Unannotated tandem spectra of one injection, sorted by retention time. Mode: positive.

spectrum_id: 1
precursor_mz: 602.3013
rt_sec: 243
mz: [70.064, 120.078, 121.081, 129.099, 169.094, 186.120, 199.104, 217.129, 227.098, 245.123, 264.120, 267.143, 268.148, 295.139, 326.165, 345.154, 375.163, 393.174, 467.248, 506.252, 521.255, 543.249]
RelativeIntensity: [12, 100, 11, 22, 15, 14, 18, 27, 37, 16, 11, 43, 10, 30, 17, 11, 11, 10, 10, 10, 14, 11]

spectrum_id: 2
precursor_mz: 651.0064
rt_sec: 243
mz: [120.078, 129.099, 155.079, 169.093, 173.126, 183.146, 201.120, 213.082, 217.129, 219.145, 227.098, 230.109, 231.112, 245.124, 247.138, 252.128, 300.187, 326.166, 337.217, 365.210, 594.312, 609.325]
RelativeIntensity: [61, 11, 11, 11, 19, 11, 32, 11, 29, 52, 23, 100, 13, 18, 24, 9, 24, 12, 29, 22, 14, 11]

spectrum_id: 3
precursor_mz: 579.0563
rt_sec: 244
mz: [70.065, 120.079, 121.082, 129.100, 141.100, 169.095, 186.121, 199.104, 201.120, 217.130, 219.145, 227.099, 234.141, 245.124, 247.139, 267.145, 268.148, 295.139, 296.143, 326.166, 394.207, 404.720]
RelativeIntensity: [10, 100, 10, 21, 6, 8, 7, 18, 5, 27, 9, 30, 10, 12, 6, 38, 9, 28, 6, 11, 9, 9]

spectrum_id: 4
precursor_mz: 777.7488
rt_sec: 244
mz: [86.096, 131.116, 136.073, 155.080, 175.116, 183.147, 214.152, 225.120, 242.146, 243.149, 249.156, 268.162, 277.150, 292.124, 351.197, 405.207, 406.211, 464.746, 518.288, 530.331, 761.416, 761.920]
RelativeIntensity: [20, 37, 42, 12, 11, 15, 10, 22, 100, 12, 27, 12, 23, 20, 12, 56, 12, 14, 13, 15, 13, 10]

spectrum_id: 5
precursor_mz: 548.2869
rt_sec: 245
mz: [70.065, 120.079, 121.082, 129.100, 141.101, 169.095, 186.121, 199.105, 217.130, 219.146, 227.099, 245.125, 247.140, 258.141, 267.145, 268.149, 295.140, 326.166, 394.206, 461.265, 467.248, 467.750]
RelativeIntensity: [6, 100, 9, 21, 7, 9, 12, 12, 27, 10, 25, 13, 7, 7, 39, 9, 26, 11, 8, 10, 11, 6]

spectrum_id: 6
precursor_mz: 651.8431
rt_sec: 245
mz: [70.065, 120.079, 133.059, 136.074, 155.079, 173.126, 183.147, 201.120, 213.084, 217.130, 230.110, 231.112, 245.125, 252.131, 300.187, 301.190, 337.218, 338.223, 365.213, 399.197, 594.315, 609.329]
RelativeIntensity: [8, 9, 7, 6, 13, 28, 12, 41, 12, 12, 100, 11, 11, 11, 23, 5, 33, 6, 23, 7, 12, 8]

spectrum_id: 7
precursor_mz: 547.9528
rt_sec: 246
mz: [70.065, 120.079, 121.082, 129.100, 141.100, 169.095, 186.121, 199.105, 217.130, 219.145, 227.099, 245.124, 247.140, 258.141, 267.145, 268.149, 295.139, 296.144, 326.166, 394.206, 461.265, 467.249]
RelativeIntensity: [6, 100, 9, 19, 6, 9, 12, 12, 25, 9, 24, 12, 6, 6, 36, 8, 24, 5, 10, 8, 9, 10]

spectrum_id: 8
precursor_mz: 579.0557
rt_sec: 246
mz: [70.065, 120.079, 121.082, 129.100, 141.100, 169.095, 183.147, 186.120, 199.104, 201.120, 217.130, 219.146, 227.098, 234.140, 245.125, 267.145, 268.148, 295.139, 296.143, 326.167, 394.207, 404.722]
RelativeIntensity: [9, 100, 10, 20, 5, 8, 5, 7, 18, 7, 22, 10, 28, 9, 12, 37, 8, 22, 6, 10, 9, 7]

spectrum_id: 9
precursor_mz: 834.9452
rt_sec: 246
mz: [120.079, 136.073, 169.131, 181.095, 197.125, 229.151, 230.153, 258.104, 264.131, 275.098, 292.125, 293.127, 310.208, 421.165, 422.168, 617.283, 624.867, 625.367, 625.870, 689.386, 730.367, 834.945]
RelativeIntensity: [15, 75, 25, 43, 26, 66, 10, 16, 10, 16, 100, 17, 12, 60, 15, 11, 34, 21, 10, 10, 12, 63]

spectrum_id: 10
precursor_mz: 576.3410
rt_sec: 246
mz: [70.065, 120.079, 121.082, 129.100, 141.100, 169.094, 186.121, 199.105, 201.121, 217.130, 219.146, 227.099, 234.141, 245.125, 247.141, 267.145, 268.149, 295.140, 296.143, 326.166, 394.209, 404.723]
RelativeIntensity: [8, 100, 9, 24, 6, 7, 7, 16, 7, 22, 9, 30, 10, 12, 5, 32, 6, 24, 7, 12, 7, 7]

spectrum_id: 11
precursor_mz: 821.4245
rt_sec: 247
mz: [120.079, 217.129, 245.125, 247.140, 267.145, 268.150, 295.139, 296.143, 318.179, 326.166, 392.188, 394.206, 395.211, 461.266, 465.241, 467.248, 589.307, 589.811, 608.332, 624.824, 625.326, 821.425]
RelativeIntensity: [38, 15, 13, 7, 65, 15, 100, 21, 7, 12, 8, 45, 14, 8, 12, 9, 14, 8, 8, 13, 9, 39]

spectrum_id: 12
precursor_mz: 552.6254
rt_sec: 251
mz: [70.065, 120.079, 121.082, 129.100, 141.100, 169.094, 186.121, 199.105, 217.131, 219.146, 227.099, 245.124, 267.145, 268.149, 272.157, 290.166, 295.140, 326.166, 394.207, 474.256, 474.758, 475.280]
RelativeIntensity: [6, 100, 11, 18, 7, 8, 11, 12, 25, 9, 22, 11, 32, 7, 9, 5, 23, 9, 7, 9, 5, 9]

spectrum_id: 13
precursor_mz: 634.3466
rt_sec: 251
mz: [86.096, 136.073, 137.077, 175.116, 193.095, 221.089, 243.130, 249.156, 250.159, 258.105, 271.173, 277.151, 278.154, 288.199, 334.172, 335.174, 371.187, 401.281, 463.213, 469.238, 529.338, 530.340]
RelativeIntensity: [7, 100, 10, 11, 6, 5, 3, 54, 9, 3, 4, 18, 4, 4, 19, 4, 5, 4, 3, 4, 9, 3]

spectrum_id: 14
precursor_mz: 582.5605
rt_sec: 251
mz: [120.079, 121.081, 129.100, 141.100, 169.095, 186.120, 199.104, 201.120, 217.131, 218.132, 219.146, 227.099, 240.131, 245.125, 247.141, 248.156, 267.145, 268.149, 295.140, 326.167, 394.206, 516.784]
RelativeIntensity: [100, 10, 19, 8, 8, 7, 14, 5, 26, 5, 10, 26, 5, 16, 6, 7, 43, 10, 29, 10, 7, 7]

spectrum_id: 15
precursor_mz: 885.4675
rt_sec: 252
mz: [136.073, 186.085, 226.116, 249.156, 271.171, 277.151, 282.141, 299.167, 322.182, 334.170, 355.157, 454.224, 634.345, 634.847, 728.379, 736.387, 736.889, 737.390, 876.462, 876.960, 877.465, 885.467]
RelativeIntensity: [24, 76, 38, 29, 14, 16, 19, 87, 14, 14, 45, 22, 37, 24, 15, 96, 74, 39, 33, 35, 21, 100]

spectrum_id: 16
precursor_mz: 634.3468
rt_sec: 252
mz: [86.096, 119.047, 136.074, 137.077, 175.117, 193.095, 221.088, 243.130, 249.156, 250.160, 258.104, 271.173, 277.150, 278.153, 288.199, 334.172, 335.175, 371.187, 401.282, 463.213, 469.237, 529.338]
RelativeIntensity: [8, 2, 100, 10, 10, 6, 5, 3, 48, 8, 4, 3, 16, 3, 3, 19, 3, 6, 3, 3, 3, 8]

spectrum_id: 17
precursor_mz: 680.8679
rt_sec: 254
mz: [70.065, 110.070, 129.065, 171.075, 183.147, 189.084, 211.141, 217.079, 223.152, 229.151, 230.156, 251.146, 316.147, 343.157, 365.187, 445.188, 461.284, 461.727, 494.226, 559.225, 607.312, 672.307]
RelativeIntensity: [4, 7, 3, 5, 5, 6, 5, 17, 4, 100, 12, 8, 5, 4, 3, 4, 3, 3, 5, 5, 3, 5]

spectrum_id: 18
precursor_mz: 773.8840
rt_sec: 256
mz: [120.079, 204.131, 227.099, 264.120, 267.145, 295.139, 326.167, 345.155, 351.197, 373.150, 375.166, 393.176, 403.160, 472.216, 473.269, 543.253, 676.357, 731.863, 732.366, 746.869, 747.370, 747.871]
RelativeIntensity: [59, 56, 70, 80, 58, 79, 67, 100, 78, 66, 83, 84, 60, 61, 86, 49, 92, 85, 81, 85, 94, 53]

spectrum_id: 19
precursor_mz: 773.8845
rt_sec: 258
mz: [120.079, 217.129, 227.100, 245.125, 264.119, 267.145, 268.150, 295.139, 296.142, 326.166, 344.177, 345.155, 351.198, 375.164, 376.218, 393.176, 394.206, 472.218, 473.269, 474.272, 676.357, 746.865]
RelativeIntensity: [40, 20, 27, 23, 14, 56, 13, 78, 15, 19, 23, 20, 14, 16, 19, 16, 37, 14, 100, 46, 15, 14]

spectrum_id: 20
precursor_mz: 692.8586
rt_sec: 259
mz: [120.079, 121.082, 204.131, 217.131, 227.100, 245.125, 247.140, 267.145, 268.149, 295.140, 296.143, 326.167, 351.198, 394.207, 395.210, 450.265, 460.741, 471.217, 473.232, 570.284, 676.357, 677.360]
RelativeIntensity: [81, 8, 10, 17, 27, 16, 8, 100, 22, 96, 22, 30, 20, 31, 9, 11, 10, 10, 10, 8, 46, 20]

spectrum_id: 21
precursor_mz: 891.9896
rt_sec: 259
mz: [136.073, 169.131, 181.094, 183.146, 197.125, 211.142, 258.105, 264.130, 275.098, 292.125, 293.127, 310.208, 342.234, 421.166, 422.169, 617.284, 681.409, 681.911, 682.412, 730.366, 745.929, 891.990]
RelativeIntensity: [60, 21, 36, 15, 18, 18, 15, 10, 19, 100, 16, 12, 45, 74, 16, 15, 36, 25, 12, 20, 12, 97]

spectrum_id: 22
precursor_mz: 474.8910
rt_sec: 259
mz: [84.080, 103.054, 120.079, 121.083, 129.100, 130.083, 204.131, 267.145, 300.133, 326.140, 358.152, 360.161, 360.664, 399.672, 400.173, 413.670, 414.174, 422.682, 423.186, 431.691, 432.189, 473.206]
RelativeIntensity: [7, 9, 100, 10, 8, 9, 6, 5, 9, 8, 5, 14, 7, 22, 9, 9, 5, 8, 5, 5, 5, 44]

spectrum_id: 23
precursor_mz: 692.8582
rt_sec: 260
mz: [120.079, 121.082, 204.131, 217.130, 219.146, 227.099, 245.125, 247.140, 267.145, 268.149, 295.140, 296.143, 326.166, 351.198, 394.207, 395.210, 450.265, 460.741, 471.217, 473.232, 676.357, 677.359]
RelativeIntensity: [88, 8, 10, 18, 8, 29, 16, 8, 100, 22, 94, 22, 30, 20, 29, 9, 11, 10, 10, 10, 43, 18]

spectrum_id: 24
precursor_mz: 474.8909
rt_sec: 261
mz: [84.080, 103.054, 120.079, 121.083, 129.100, 143.115, 219.147, 267.147, 300.132, 326.139, 358.155, 360.158, 360.658, 399.672, 400.175, 400.678, 413.673, 422.681, 423.183, 431.691, 464.199, 473.205]
RelativeIntensity: [7, 5, 100, 8, 7, 6, 6, 5, 8, 6, 5, 14, 6, 21, 11, 5, 10, 10, 5, 5, 5, 45]

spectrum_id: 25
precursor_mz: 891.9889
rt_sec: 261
mz: [120.079, 136.074, 169.130, 181.094, 183.147, 197.126, 211.141, 258.104, 275.100, 292.125, 293.128, 295.138, 310.206, 326.167, 342.233, 421.165, 422.167, 617.286, 681.408, 681.909, 730.369, 891.988]
RelativeIntensity: [13, 74, 28, 43, 19, 24, 22, 15, 13, 100, 20, 14, 13, 11, 40, 72, 14, 12, 36, 24, 18, 76]

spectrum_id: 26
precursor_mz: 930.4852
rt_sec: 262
mz: [120.079, 143.115, 171.110, 233.125, 245.182, 261.120, 268.163, 427.250, 613.794, 614.295, 649.312, 649.813, 650.313, 722.842, 723.346, 734.363, 734.865, 807.896, 844.931, 845.432, 845.933, 930.484]
RelativeIntensity: [37, 45, 26, 66, 33, 49, 24, 50, 58, 34, 100, 68, 30, 30, 24, 46, 34, 24, 49, 42, 23, 36]

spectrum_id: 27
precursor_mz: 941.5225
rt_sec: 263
mz: [136.073, 169.131, 181.094, 197.125, 211.141, 231.167, 275.098, 292.125, 293.128, 421.166, 422.169, 441.301, 615.862, 617.284, 730.366, 730.942, 731.443, 825.941, 826.442, 882.482, 882.983, 941.523]
RelativeIntensity: [34, 10, 20, 11, 11, 13, 10, 61, 9, 50, 11, 21, 12, 12, 18, 20, 15, 18, 16, 15, 14, 100]

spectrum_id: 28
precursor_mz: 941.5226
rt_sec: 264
mz: [136.073, 169.131, 181.094, 197.125, 211.141, 231.167, 275.098, 292.125, 293.128, 421.166, 422.169, 441.301, 615.863, 617.284, 730.366, 730.942, 731.443, 825.942, 826.443, 882.483, 882.984, 941.523]
RelativeIntensity: [41, 13, 25, 12, 12, 14, 12, 69, 10, 55, 12, 24, 13, 13, 19, 22, 16, 19, 16, 15, 15, 100]

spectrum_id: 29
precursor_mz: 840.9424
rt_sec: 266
mz: [169.131, 197.125, 199.104, 227.099, 230.111, 245.110, 249.122, 296.193, 326.166, 395.260, 409.202, 455.259, 475.216, 476.218, 508.272, 525.296, 583.315, 584.318, 606.353, 607.348, 624.363, 625.365]
RelativeIntensity: [21, 33, 31, 98, 24, 20, 25, 59, 60, 31, 30, 33, 100, 25, 21, 44, 83, 35, 34, 20, 88, 35]

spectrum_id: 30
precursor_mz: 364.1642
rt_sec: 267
mz: [103.053, 120.079, 121.081, 171.076, 221.091, 222.099, 228.099, 235.088, 244.098, 253.119, 262.120, 275.122, 284.126, 285.124, 301.080, 317.134, 319.088, 326.139, 335.150, 340.139, 341.141, 349.141]
RelativeIntensity: [13, 100, 9, 4, 4, 5, 3, 3, 3, 3, 5, 4, 4, 6, 4, 9, 3, 34, 4, 5, 5, 7]

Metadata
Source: Mus musculus
MS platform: impact
Method: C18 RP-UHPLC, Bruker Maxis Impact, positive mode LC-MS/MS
